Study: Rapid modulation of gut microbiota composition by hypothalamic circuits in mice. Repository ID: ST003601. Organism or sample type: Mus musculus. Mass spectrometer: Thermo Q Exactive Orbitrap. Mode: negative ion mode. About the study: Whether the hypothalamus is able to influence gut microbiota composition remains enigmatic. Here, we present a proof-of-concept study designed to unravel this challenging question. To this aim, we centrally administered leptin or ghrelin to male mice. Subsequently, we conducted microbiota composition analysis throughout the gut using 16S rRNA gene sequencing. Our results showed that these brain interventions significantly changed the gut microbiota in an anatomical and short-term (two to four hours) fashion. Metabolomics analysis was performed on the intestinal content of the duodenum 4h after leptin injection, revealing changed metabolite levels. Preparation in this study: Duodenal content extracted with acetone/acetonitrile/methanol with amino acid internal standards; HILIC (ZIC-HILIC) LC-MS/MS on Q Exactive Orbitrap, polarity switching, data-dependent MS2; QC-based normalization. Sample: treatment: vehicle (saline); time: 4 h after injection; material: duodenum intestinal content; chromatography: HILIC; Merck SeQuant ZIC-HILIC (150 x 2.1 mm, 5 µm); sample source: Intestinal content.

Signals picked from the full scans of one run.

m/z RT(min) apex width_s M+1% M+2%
184.0735 28.11 2.9e4 48 - -
162.8332 28.17 5.2e4 93 - -
222.8303 28.17 5.0e4 141 - -
90.9806 28.22 2.7e5 57 - -
256.8220 28.22 8.0e4 80 - -
194.0828 28.22 4.0e4 35 - -
311.2231 28.22 3.9e4 19 - -
146.9744 28.27 9.5e4 19 - -
91.0147 28.27 8.5e4 45 - -
237.8614 28.27 7.4e4 170 - -
261.8129 28.27 5.1e4 54 - -
140.0111 28.27 5.0e4 19 - -
90.9900 28.33 6.4e4 51 - -
209.9200 28.33 3.0e4 16 - -
136.0357 28.38 4.2e4 80 - -
259.8159 28.43 3.5e5 138 - -
390.8538 28.43 6.0e4 54 - -
275.9057 28.43 4.3e4 48 - -
163.0162 28.43 2.6e4 29 - -
165.8377 28.49 6.6e4 67 - -
207.8375 28.49 3.5e4 96 - -
191.1084 28.49 3.3e4 22 - -
127.0526 28.49 3.1e4 38 - -
154.9295 28.49 2.9e4 73 - -
174.0419 28.49 2.6e4 48 - -
283.2638 28.49 2.6e4 29 - -
514.2836 28.54 6.4e4 35 - -
160.8362 28.54 4.8e4 118 - -
215.0333 28.54 3.4e4 29 - -
163.0412 28.54 3.0e4 42 - -
86.0001 28.65 9.3e5 67 - -
71.0139 28.65 2.4e5 131 - -
236.9536 28.65 3.3e4 26 - -
172.0989 28.65 2.5e4 45 - -
162.0783 28.65 2.4e4 51 - -
216.8814 28.70 1.8e5 90 - -
182.9752 28.70 6.0e4 35 - -
187.8531 28.70 5.7e4 16 - -
147.9713 28.70 3.8e4 55 - -
450.2861 28.70 3.3e4 26 - -
